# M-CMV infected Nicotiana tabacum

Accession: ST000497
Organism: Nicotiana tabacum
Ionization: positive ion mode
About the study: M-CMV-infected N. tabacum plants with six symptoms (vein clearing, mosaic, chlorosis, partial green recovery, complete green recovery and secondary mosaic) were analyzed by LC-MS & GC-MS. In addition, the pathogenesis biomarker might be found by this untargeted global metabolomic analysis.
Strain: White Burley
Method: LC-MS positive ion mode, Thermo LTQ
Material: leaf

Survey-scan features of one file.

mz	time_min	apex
291.3	2.64	4.6e4
337.1	2.64	4.2e4
284.2	2.64	3.1e4
299.9	2.64	2.3e4
183.1	2.64	1.8e4
353.3	2.64	1.7e4
426.4	2.64	1.7e4
469.1	2.64	1.4e4
429.4	2.64	1.3e4
190.2	2.65	5.5e4
470.4	2.65	5.4e4
358.2	2.65	4.7e4
324.3	2.65	3.7e4
259.2	2.65	2.7e4
357.3	2.65	2.4e4
336.1	2.65	2.2e4
377.2	2.65	2.0e4
428.2	2.65	1.5e4
436.2	2.65	1.3e4
386.5	2.65	1.0e4
431.2	2.65	1.0e4
439.3	2.65	4.8e4
352.1	2.65	3.5e4
376.2	2.65	3.4e4
329.3	2.65	3.3e4
374.1	2.65	2.7e4
442.3	2.65	1.9e4
315.2	2.65	1.9e4
576.1	2.65	1.6e4
501.3	2.65	1.5e4
575.0	2.65	1.3e4
573.2	2.65	1.2e4
593.6	2.65	1.1e4
150.1	2.66	5.6e4
434.1	2.66	3.8e4
443.2	2.66	2.0e4
444.3	2.66	1.2e4
433.2	2.66	1.2e4
574.1	2.66	1.1e4
591.2	2.67	5.3e4
258.0	2.67	4.3e4
628.3	2.67	3.6e4
609.2	2.67	3.3e4
413.2	2.67	3.1e4
596.8	2.67	1.9e4
456.3	2.67	1.8e4
834.3	2.67	1.7e4
319.3	2.67	1.5e4
614.1	2.67	1.4e4
383.4	2.67	1.3e4
506.2	2.67	1.1e4
611.5	2.67	1.0e4
736.6	2.67	9.6e3
622.2	2.67	3.8e4
385.4	2.67	3.3e4
110.1	2.67	2.8e4
290.9	2.67	2.6e4
605.0	2.67	2.6e4
597.3	2.67	2.4e4
457.0	2.67	1.4e4
567.6	2.67	1.3e4
627.4	2.67	1.2e4
454.2	2.67	1.0e4
460.4	2.67	1.0e4
386.2	2.68	5.2e4
499.2	2.68	3.2e4
389.3	2.68	3.2e4
216.1	2.68	2.3e4
245.1	2.68	2.1e4
453.4	2.68	2.0e4
316.2	2.68	2.0e4
422.2	2.68	1.6e4
595.6	2.68	1.5e4
568.6	2.68	1.4e4
458.2	2.68	1.4e4
459.3	2.68	1.4e4
289.9	2.68	1.4e4
641.5	2.68	1.3e4
429.0	2.68	1.3e4
375.3	2.68	1.1e4
302.1	2.69	2.4e4
318.3	2.69	1.7e4
499.0	2.69	1.7e4
499.8	2.69	1.2e4
272.1	2.69	1.2e4
713.7	2.69	2.0e4
346.3	2.69	1.3e4
380.1	2.69	1.0e4
270.1	2.69	1.0e4
334.3	2.70	5.4e4
174.1	2.70	4.5e4
357.4	2.70	3.6e4
336.4	2.70	2.2e4
191.1	2.70	1.5e4
473.2	2.70	1.0e4
702.1	2.70	2.0e4
212.2	2.70	1.5e4
266.2	2.70	1.3e4
447.3	2.70	1.2e4
162.2	2.70	9.7e3
114.1	2.71	1.8e4
158.1	2.71	1.5e4
194.1	2.71	1.4e4
327.2	2.71	1.3e4
448.0	2.71	1.3e4
838.6	2.72	2.3e4
457.4	2.72	1.4e4
405.6	2.72	1.2e4
195.2	2.73	3.7e4
465.3	2.73	2.8e4
540.6	2.74	9.5e3
377.3	2.74	2.6e4
716.2	2.74	2.3e4
166.2	2.74	1.8e4
378.4	2.74	1.6e4
721.4	2.74	1.6e4
640.6	2.75	1.3e4
190.2	2.76	3.3e4
468.3	2.76	3.2e4
320.9	2.76	2.2e4
386.2	2.76	1.7e4
578.4	2.76	1.6e4
422.4	2.76	9.9e3
384.2	2.76	9.7e3
273.1	2.76	5.2e4
224.1	2.76	4.7e4
82.9	2.76	2.9e4
653.2	2.76	2.8e4
585.2	2.76	2.6e4
854.2	2.76	1.8e4
445.4	2.76	1.4e4
387.1	2.76	1.4e4
501.0	2.76	1.3e4
415.5	2.76	1.2e4
502.8	2.76	1.2e4
579.2	2.76	1.1e4
689.2	2.76	1.0e4
331.2	2.77	5.0e4
480.0	2.77	4.3e4
851.8	2.77	3.9e4
231.3	2.77	3.3e4
586.5	2.77	1.2e4
644.1	2.77	1.1e4
260.1	2.77	1.1e4
659.0	2.77	1.1e4
338.3	2.77	1.1e4
664.0	2.77	1.0e4
823.4	2.77	1.0e4
360.0	2.77	9.9e3
343.2	2.77	9.8e3
427.4	2.78	4.9e4
231.8	2.78	4.7e4
477.0	2.78	4.4e4
508.2	2.78	3.7e4
656.0	2.78	3.6e4
407.3	2.78	3.2e4
651.1	2.78	2.7e4
561.5	2.78	2.6e4
154.1	2.78	2.5e4
274.8	2.78	2.3e4
596.1	2.78	2.1e4
654.0	2.78	2.0e4
286.2	2.78	1.9e4
284.0	2.78	1.7e4
482.1	2.78	1.5e4
232.8	2.78	1.5e4
485.4	2.78	1.3e4
486.1	2.78	1.2e4
334.1	2.78	1.2e4
606.2	2.78	1.1e4
618.4	2.78	1.1e4
591.3	2.78	1.0e4
541.3	2.78	1.0e4
394.6	2.78	9.7e3
605.3	2.78	9.5e3
287.1	2.78	3.0e4
156.1	2.78	1.9e4
340.2	2.78	1.7e4
350.9	2.78	1.7e4
589.7	2.78	1.6e4
854.8	2.78	1.6e4
538.0	2.78	1.4e4
608.2	2.78	1.4e4
439.3	2.78	1.3e4
485.1	2.78	1.2e4
590.8	2.78	1.1e4
435.5	2.78	9.9e3
419.3	2.79	2.7e4
160.2	2.79	1.7e4
324.3	2.79	1.2e4
440.3	2.80	2.3e4
258.3	2.80	2.2e4
194.1	2.80	2.1e4
282.2	2.80	2.0e4
492.4	2.80	1.8e4
309.3	2.80	1.7e4
379.4	2.80	1.5e4
290.1	2.80	1.4e4
310.2	2.80	1.1e4
328.3	2.80	9.5e3
353.2	2.81	2.6e4
374.3	2.81	2.6e4
301.3	2.81	2.5e4
289.6	2.81	1.7e4
245.2	2.81	1.5e4
578.5	2.81	1.4e4
570.1	2.81	1.4e4
496.5	2.81	1.3e4
358.4	2.82	4.8e4
424.2	2.82	4.7e4
186.1	2.82	4.3e4
429.4	2.82	3.8e4
175.2	2.82	2.5e4
152.1	2.82	1.9e4
405.4	2.82	1.7e4
92.1	2.82	1.3e4
174.1	2.83	2.2e4
271.3	2.83	2.2e4
375.3	2.83	1.4e4
213.1	2.83	1.3e4
340.3	2.84	4.4e4
317.3	2.84	2.7e4
339.3	2.84	2.6e4
318.2	2.84	1.7e4
297.2	2.84	1.1e4
311.4	2.84	1.1e4
398.2	2.85	5.4e4
403.4	2.85	1.9e4
251.3	2.85	1.1e4
296.1	2.86	1.4e4
385.2	2.86	1.0e4
425.2	2.86	5.1e4
522.2	2.86	1.6e4
214.2	2.86	1.4e4
298.1	2.86	1.2e4
155.1	2.86	1.1e4
171.2	2.87	2.3e4
337.2	2.87	2.3e4
219.2	2.87	1.7e4
367.3	2.87	1.3e4
469.6	2.87	1.1e4
395.2	2.88	1.4e4
245.2	2.88	1.4e4
359.2	2.88	1.4e4
356.2	2.88	1.1e4
505.1	2.88	1.0e4
315.3	2.88	9.6e3
441.1	2.88	1.6e4
484.4	2.88	1.2e4
440.2	2.89	4.2e4
373.3	2.89	2.8e4
286.3	2.89	2.1e4
162.2	2.89	2.1e4
368.2	2.89	1.5e4
462.2	2.89	1.2e4
672.9	2.89	1.2e4
372.2	2.89	1.1e4
346.3	2.89	1.1e4
222.2	2.90	3.1e4
209.2	2.90	3.0e4
178.0	2.90	3.0e4
553.1	2.90	1.9e4
218.1	2.90	1.9e4
227.1	2.90	1.1e4
855.1	2.90	1.0e4
463.0	2.90	9.4e3
317.3	2.90	3.2e4
699.5	2.90	1.7e4
302.3	2.90	1.7e4
331.2	2.90	1.3e4
326.2	2.90	1.1e4
100.1	2.90	9.6e3
592.8	2.91	1.4e4
192.1	2.91	1.1e4
230.1	2.91	1.1e4
394.3	2.91	9.7e3
303.5	2.92	1.8e4
506.2	2.92	1.0e4
324.1	2.92	1.0e4
240.2	2.93	1.2e4
480.2	2.93	1.1e4
215.1	2.94	3.3e4
84.0	2.94	2.1e4
295.2	2.94	1.6e4
237.2	2.94	1.1e4
86.2	2.94	1.0e4
422.4	2.94	9.9e3
423.2	2.94	5.2e4
390.4	2.94	2.0e4
116.0	2.94	1.8e4
85.0	2.94	1.8e4
368.2	2.94	1.5e4
410.3	2.94	1.0e4
404.1	2.95	4.6e4
365.2	2.96	5.3e4
360.2	2.96	1.8e4
465.4	2.96	2.3e4
212.2	2.96	1.9e4
567.1	2.96	1.2e4
80.2	2.96	1.1e4
635.7	2.96	1.0e4
464.3	2.96	9.8e3
216.2	2.97	3.4e4
521.4	2.97	2.8e4
330.2	2.97	1.6e4
782.3	2.97	1.5e4
364.2	2.97	1.4e4
427.4	2.97	1.3e4
591.1	2.97	1.0e4
523.9	2.98	3.8e4
431.4	2.98	2.8e4
359.3	2.98	2.3e4
789.0	2.98	1.6e4
785.3	2.98	1.4e4
790.0	2.98	1.3e4
756.1	2.98	1.3e4
381.3	2.98	1.3e4
633.4	2.98	1.3e4
434.4	2.98	1.3e4
926.2	2.98	1.3e4
589.0	2.98	1.0e4
567.6	2.98	1.0e4
588.0	2.98	1.0e4
734.3	2.98	9.9e3
521.8	2.98	5.5e4
629.0	2.98	4.1e4
627.0	2.98	3.7e4
82.8	2.98	3.2e4
275.4	2.98	3.1e4
316.6	2.98	3.1e4
318.9	2.98	2.8e4
277.4	2.98	2.8e4
329.4	2.98	1.8e4
604.1	2.98	1.8e4
328.0	2.98	1.6e4
731.7	2.98	1.5e4
482.4	2.98	1.5e4
575.3	2.98	1.4e4
274.2	2.98	1.2e4
616.5	2.98	1.2e4
593.7	2.98	1.2e4
867.2	2.98	1.2e4
602.2	2.98	1.1e4
751.5	2.98	1.0e4
276.3	2.98	1.0e4
624.5	2.98	1.0e4
490.1	2.99	3.8e4
757.1	2.99	3.5e4
630.1	2.99	3.4e4
509.4	2.99	1.8e4
315.4	2.99	1.6e4
787.1	2.99	1.4e4
573.9	2.99	1.4e4
796.2	2.99	1.4e4
632.1	2.99	1.3e4
463.2	2.99	1.1e4
733.0	2.99	9.9e3
231.2	3.00	4.3e4
503.7	3.00	2.1e4
238.3	3.00	1.2e4
325.3	3.00	9.8e3
346.3	3.00	1.5e4
290.2	3.00	1.4e4
166.1	3.01	5.2e4
760.1	3.01	2.1e4
263.0	3.01	1.9e4
404.2	3.01	1.6e4
672.7	3.01	1.1e4
791.9	3.01	9.4e3
464.3	3.02	2.9e4
659.3	3.02	2.3e4
207.2	3.02	2.2e4
469.4	3.02	1.7e4
225.2	3.02	1.7e4
559.3	3.03	5.1e4
554.0	3.03	3.0e4
213.1	3.03	2.5e4
415.1	3.03	1.8e4
214.0	3.03	1.7e4
483.2	3.03	1.3e4
553.0	3.03	1.3e4
429.4	3.03	1.2e4
430.4	3.03	9.9e3
142.1	3.04	3.5e4
525.3	3.04	2.3e4
505.3	3.04	2.2e4
606.3	3.04	2.2e4
286.3	3.04	1.7e4
605.7	3.04	1.6e4
307.3	3.04	1.6e4
351.3	3.04	1.4e4
454.4	3.04	1.4e4
321.2	3.04	1.3e4
569.3	3.05	1.5e4
793.2	3.05	1.5e4
488.2	3.05	1.1e4
799.1	3.05	4.3e4
210.1	3.05	3.2e4
389.2	3.05	2.5e4
794.0	3.05	2.2e4
